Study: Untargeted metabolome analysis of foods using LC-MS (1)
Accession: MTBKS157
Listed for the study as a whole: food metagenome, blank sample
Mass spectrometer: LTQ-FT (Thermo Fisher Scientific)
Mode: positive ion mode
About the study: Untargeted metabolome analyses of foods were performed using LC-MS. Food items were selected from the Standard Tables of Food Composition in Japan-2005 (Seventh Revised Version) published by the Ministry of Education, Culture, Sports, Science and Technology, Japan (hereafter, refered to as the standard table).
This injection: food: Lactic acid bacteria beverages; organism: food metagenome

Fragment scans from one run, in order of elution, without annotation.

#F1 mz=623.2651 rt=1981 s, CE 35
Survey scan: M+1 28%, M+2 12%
612.898, 15
611.626, 13
606.689, 7
605.433, 70
604.710, 28
594.936, 8
587.231, 6
586.052, 7
576.720, 8
569.298, 6
565.029, 9
562.419, 7
552.331, 37
546.728, 6
526.056, 6
514.914, 5
506.535, 5
490.287, 73
472.319, 67
462.323, 12
455.340, 6
454.282, 29
444.197, 9
437.283, 22
425.997, 6
421.399, 8
403.340, 100
385.249, 33
375.189, 51
357.216, 36
350.292, 7
332.182, 9
314.223, 15
307.003, 18
256.213, 12
235.056, 9

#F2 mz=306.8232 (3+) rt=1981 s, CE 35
514.490, 2
513.312, 25
433.330, 2
420.928, 2
402.401, 3
400.302, 20
398.213, 12
388.158, 15
384.807, 9
382.365, 3
370.183, 6
368.390, 6
352.280, 4
328.852, 4
319.835, 11
310.669, 8
300.853, 77
294.884, 100
291.597, 5
289.047, 15
287.676, 3
286.636, 5
285.559, 62
280.848, 3
279.606, 13
278.876, 6
271.012, 2
268.804, 3
263.203, 6
257.156, 19
252.886, 2
251.095, 4
245.280, 3
241.315, 3
194.500, 40
180.655, 5

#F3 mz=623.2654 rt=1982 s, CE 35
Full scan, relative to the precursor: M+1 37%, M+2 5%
614.291, 10
613.343, 28
610.602, 6
605.370, 100
604.358, 9
602.699, 5
597.794, 7
587.391, 13
569.325, 9
562.490, 9
552.226, 43
515.331, 5
514.396, 6
508.301, 6
490.246, 68
472.300, 62
462.381, 12
455.195, 6
454.197, 28
437.348, 43
419.194, 9
403.248, 98
385.258, 46
375.225, 48
368.330, 5
367.257, 6
357.272, 17
332.152, 11
325.063, 5
314.030, 13
307.168, 15
256.195, 18
238.074, 4
235.025, 10
221.064, 8
207.148, 5

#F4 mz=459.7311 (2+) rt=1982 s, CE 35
451.889, 10
451.000, 100
442.901, 3
442.055, 30
433.902, 4
433.074, 30
418.921, 3
418.049, 22
378.992, 4

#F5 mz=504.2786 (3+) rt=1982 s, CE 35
697.332, 6
688.529, 3
675.104, 100
670.927, 4
666.628, 18
666.019, 52
657.093, 34
648.129, 42
636.009, 5
635.339, 11
633.153, 14
626.581, 13
617.907, 3
617.211, 7
608.401, 4
600.177, 4
599.213, 4
593.966, 6
527.506, 6
512.558, 9
494.029, 6
492.418, 57
486.517, 14
485.731, 4
480.467, 4
476.912, 3
475.389, 3
468.589, 2
456.671, 4
450.539, 21
444.615, 51
438.586, 5
432.445, 39
422.444, 26
400.388, 5
242.101, 3

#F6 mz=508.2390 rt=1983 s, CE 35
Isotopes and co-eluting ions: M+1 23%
490.235, 54
472.389, 5
453.180, 3
447.033, 3
437.294, 18
435.378, 2
421.342, 4
403.284, 100
385.175, 52
375.200, 25
367.176, 3
357.268, 7
340.331, 5
334.044, 2
332.204, 7
322.239, 26
314.107, 2
256.128, 11
235.003, 13
207.087, 9

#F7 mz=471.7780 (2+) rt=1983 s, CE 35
700.471, 36
699.451, 100
682.569, 6
681.424, 15
503.351, 5
463.540, 7
462.751, 8
460.210, 3
454.042, 8
440.380, 5
396.946, 2
245.183, 4
244.123, 50
227.191, 2

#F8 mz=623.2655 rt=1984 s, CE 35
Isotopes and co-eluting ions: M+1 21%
614.357, 6
609.738, 5
608.061, 5
605.242, 100
590.550, 6
587.282, 10
586.434, 8
577.879, 7
575.582, 5
552.290, 32
541.940, 7
514.908, 7
490.310, 50
472.343, 75
462.297, 11
455.304, 9
454.252, 34
444.145, 6
437.286, 33
427.336, 6
426.139, 6
419.244, 7
403.175, 71
395.280, 4
385.302, 46
375.271, 37
368.059, 7
367.271, 8
357.243, 21
332.139, 18
322.268, 10
307.147, 22
256.147, 14
221.206, 6
207.146, 6
203.013, 4

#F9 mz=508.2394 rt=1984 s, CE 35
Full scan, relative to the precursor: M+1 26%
498.710, 6
490.336, 59
472.254, 7
454.075, 6
447.157, 4
437.326, 20
421.174, 2
409.053, 2
403.233, 100
385.157, 44
375.236, 32
367.300, 3
357.285, 7
340.236, 7
339.296, 2
332.100, 6
322.309, 24
256.092, 10
253.168, 2
235.000, 12
207.192, 9
187.192, 4
185.165, 3
168.881, 3

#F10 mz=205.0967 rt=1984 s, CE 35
188.025, 100

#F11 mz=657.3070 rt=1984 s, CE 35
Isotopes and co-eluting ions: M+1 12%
644.809, 8
643.930, 2
639.943, 8
639.230, 4
630.616, 6
627.743, 8
625.200, 4
621.231, 8
617.952, 8
615.050, 3
608.835, 6
603.840, 2
596.007, 2
593.885, 3
584.710, 3
570.496, 7
559.452, 7
558.360, 10
551.407, 2
548.285, 4
524.420, 100
506.428, 25
496.371, 7
473.313, 28
411.268, 22
340.355, 11
227.010, 6
199.230, 2

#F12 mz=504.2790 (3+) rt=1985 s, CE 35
697.322, 6
688.418, 7
675.963, 8
675.172, 100
666.666, 13
665.946, 67
657.532, 7
656.926, 16
648.196, 43
640.536, 5
639.913, 6
635.706, 35
626.518, 12
617.552, 13
608.479, 6
598.872, 6
596.039, 5
592.390, 9
554.674, 4
527.295, 6
512.507, 7
495.344, 6
494.700, 8
492.555, 93
486.365, 30
480.568, 8
479.892, 4
476.698, 8
470.388, 4
461.357, 5
450.511, 33
444.521, 58
438.630, 9
432.583, 43
422.499, 31
400.301, 8

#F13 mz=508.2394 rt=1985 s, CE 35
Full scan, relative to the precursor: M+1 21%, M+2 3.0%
499.001, 3
491.449, 4
490.348, 53
472.277, 9
448.252, 2
447.309, 3
437.281, 13
421.273, 6
403.290, 100
385.253, 48
375.309, 25
367.099, 6
357.317, 10
340.056, 4
332.129, 9
322.257, 32
256.200, 11
238.166, 2
235.024, 20
207.083, 8
168.963, 4

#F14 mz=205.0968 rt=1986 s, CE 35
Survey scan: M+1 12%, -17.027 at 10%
188.089, 100

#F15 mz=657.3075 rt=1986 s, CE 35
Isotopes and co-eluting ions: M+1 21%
646.568, 2
645.524, 2
639.265, 9
638.116, 3
629.375, 3
623.747, 5
621.301, 6
617.012, 4
613.526, 2
602.598, 3
601.166, 2
576.516, 2
570.301, 8
559.455, 6
558.448, 12
548.625, 3
524.337, 100
506.350, 16
496.300, 11
494.337, 3
473.385, 37
411.346, 16
393.331, 4
340.399, 5
227.079, 5

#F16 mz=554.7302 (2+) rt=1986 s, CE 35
905.505, 9
880.435, 17
863.577, 9
862.041, 5
767.364, 17
694.559, 8
689.585, 4
663.211, 6
657.737, 5
651.465, 4
546.615, 7
545.845, 23
544.949, 12
542.729, 17
538.692, 5
537.462, 19
536.703, 36
535.919, 6
527.771, 4
522.165, 14
505.716, 17
497.531, 8
496.793, 19
495.057, 5
474.552, 5
473.739, 100
465.348, 17
464.722, 95
455.845, 12
446.812, 29
440.670, 7
431.780, 21
424.854, 7
342.140, 5
245.154, 5
228.780, 7

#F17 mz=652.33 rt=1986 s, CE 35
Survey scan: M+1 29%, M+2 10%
643.575, 3
640.757, 4
639.867, 2
638.864, 3
634.232, 39
630.956, 2
619.238, 2
616.238, 15
612.910, 3
607.667, 2
606.831, 4
591.117, 2
548.458, 4
537.306, 4
519.192, 3
510.762, 2
436.305, 31
418.157, 4
406.283, 100
339.416, 2
338.261, 5
328.175, 6
321.123, 5
291.076, 14

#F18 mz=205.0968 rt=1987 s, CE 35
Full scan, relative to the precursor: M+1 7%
188.025, 100

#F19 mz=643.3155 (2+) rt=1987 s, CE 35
1172.827, 5
1076.514, 4
1075.626, 8
1074.743, 5
962.480, 24
961.614, 52
960.741, 29
924.585, 10
923.432, 22
863.940, 7
808.761, 4
759.987, 5
752.518, 5
751.483, 28
750.396, 7
738.582, 4
634.646, 21
631.757, 13
626.304, 9
625.508, 6
623.675, 13
620.606, 7
611.771, 5
611.144, 7
600.038, 4
587.436, 34
586.722, 100
578.114, 7
538.613, 14
535.401, 6
529.629, 6
481.439, 9
478.448, 7
443.478, 5
363.280, 15
325.302, 9

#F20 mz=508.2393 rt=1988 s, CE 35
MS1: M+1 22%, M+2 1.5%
500.733, 2
498.015, 5
495.352, 3
491.337, 37
490.249, 46
473.324, 6
472.431, 4
447.266, 3
438.276, 17
437.026, 11
422.265, 4
421.286, 7
404.351, 74
403.156, 100
386.279, 23
385.215, 37
376.297, 10
375.309, 18
368.190, 4
358.081, 8
357.162, 9
341.123, 4
340.257, 6
333.324, 2
332.276, 7
323.202, 13
322.114, 27
314.159, 3
257.195, 4
256.148, 10
238.204, 6
236.167, 8
235.033, 22
208.115, 3
207.147, 14
168.969, 6

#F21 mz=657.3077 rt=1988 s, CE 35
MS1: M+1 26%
648.017, 3
646.654, 2
639.249, 9
633.346, 2
614.857, 2
584.898, 2
570.370, 6
559.508, 3
558.457, 5
549.032, 2
524.328, 100
506.362, 15
496.293, 6
473.262, 28
411.293, 16
393.179, 5
340.163, 4
324.223, 3
227.042, 4

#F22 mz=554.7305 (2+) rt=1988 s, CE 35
946.426, 5
905.521, 15
880.306, 11
863.424, 8
862.408, 8
784.396, 3
767.365, 15
749.328, 6
664.206, 4
657.548, 7
651.720, 5
647.592, 8
545.866, 31
544.992, 9
542.514, 8
537.303, 7
536.602, 47
534.124, 3
527.902, 5
522.219, 9
508.691, 4
505.793, 18
499.594, 4
496.904, 9
494.491, 4
493.123, 6
473.746, 100
464.932, 96
455.725, 7
446.904, 28
440.662, 7
432.395, 5
431.702, 17
342.185, 4
244.278, 3
229.049, 11

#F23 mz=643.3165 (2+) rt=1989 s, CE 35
1139.609, 5
1076.558, 10
1075.567, 17
1074.515, 8
962.673, 24
961.569, 75
960.691, 28
924.706, 7
923.564, 21
863.569, 4
808.618, 5
752.518, 7
751.511, 26
750.637, 17
733.474, 4
694.438, 4
678.937, 4
634.609, 32
625.857, 7
624.997, 5
589.209, 5
587.466, 28
586.765, 100
578.102, 11
538.960, 4
538.159, 28
536.440, 5
535.284, 6
529.563, 22
521.056, 5
481.457, 8
478.318, 13
422.279, 4
363.324, 14
325.258, 6
212.114, 8

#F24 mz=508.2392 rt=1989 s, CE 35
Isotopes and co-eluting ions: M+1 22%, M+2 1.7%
491.337, 43
490.283, 49
473.290, 4
472.203, 3
448.400, 4
447.288, 3
438.374, 11
437.315, 15
422.217, 3
421.388, 3
404.272, 54
403.223, 100
386.272, 24
385.224, 41
376.271, 20
375.247, 23
368.120, 3
367.158, 3
358.208, 5
357.198, 6
341.282, 2
340.111, 5
333.277, 4
332.203, 6
323.305, 15
322.160, 33
257.151, 6
256.078, 12
253.105, 2
238.237, 2
236.136, 8
234.957, 21
208.240, 4
207.161, 13
185.040, 3
168.986, 2

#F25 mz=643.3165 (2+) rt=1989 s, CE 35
1076.564, 10
1075.599, 20
1074.703, 7
963.489, 9
962.585, 32
961.586, 77
960.712, 30
925.405, 6
924.528, 9
923.484, 24
864.293, 7
808.474, 7
752.534, 12
751.449, 36
750.355, 12
694.531, 6
635.574, 5
634.556, 39
631.360, 6
626.781, 6
625.823, 15
616.768, 7
607.506, 7
588.751, 5
587.543, 58
586.780, 100
578.094, 6
539.005, 14
538.269, 32
530.334, 5
529.584, 11
481.302, 11
478.423, 14
363.365, 14
325.270, 11
212.066, 7

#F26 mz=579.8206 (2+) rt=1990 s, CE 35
912.475, 17
895.629, 16
894.540, 25
858.555, 15
799.576, 12
782.542, 9
781.518, 12
764.488, 11
740.372, 16
737.195, 18
729.081, 8
723.097, 8
712.060, 12
684.924, 6
571.565, 23
570.915, 97
570.231, 14
568.527, 8
567.208, 8
566.163, 7
562.542, 86
561.822, 71
559.221, 6
554.207, 10
552.956, 100
544.429, 17
543.784, 13
538.457, 28
537.804, 41
529.330, 11
513.991, 22
505.034, 26
487.026, 7
456.569, 10
360.216, 17
247.157, 17

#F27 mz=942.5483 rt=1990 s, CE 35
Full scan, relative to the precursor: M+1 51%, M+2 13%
925.660, 100
924.504, 36
907.535, 12
906.657, 5
889.549, 43
888.555, 12
871.416, 2
859.572, 26
858.489, 11
793.510, 5
781.481, 5
780.684, 3
549.700, 2

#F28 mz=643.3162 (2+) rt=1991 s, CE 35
1086.578, 4
1076.543, 6
1075.580, 19
1074.502, 9
962.672, 29
961.568, 68
960.516, 19
943.364, 4
924.494, 5
923.485, 24
864.516, 6
863.676, 4
826.630, 6
808.452, 8
752.470, 9
751.400, 30
750.508, 16
696.406, 5
694.387, 8
635.070, 9
634.349, 20
625.790, 11
587.482, 25
586.799, 100
538.991, 9
538.273, 23
535.475, 6
529.978, 11
529.229, 7
481.887, 5
481.227, 11
479.322, 5
478.221, 9
363.138, 9
325.273, 9
212.029, 6

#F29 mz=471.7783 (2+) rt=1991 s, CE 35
700.502, 3
699.463, 100
681.420, 18
645.531, 2
503.435, 5
462.685, 11
453.815, 4
440.363, 4
244.145, 35

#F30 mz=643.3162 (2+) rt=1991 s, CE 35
1139.749, 4
1076.530, 8
1075.617, 26
1074.530, 8
963.582, 6
962.556, 23
961.546, 69
960.643, 28
924.571, 14
923.516, 26
864.063, 5
808.328, 6
752.467, 11
751.368, 30
750.459, 9
694.242, 4
634.636, 37
626.447, 8
625.836, 14
616.976, 8
588.046, 12
587.417, 47
586.811, 100
577.846, 5
538.317, 27
535.326, 8
530.264, 7
529.410, 15
481.923, 4
481.261, 14
478.433, 12
363.328, 17
325.285, 9
308.657, 5
307.141, 4
212.198, 5
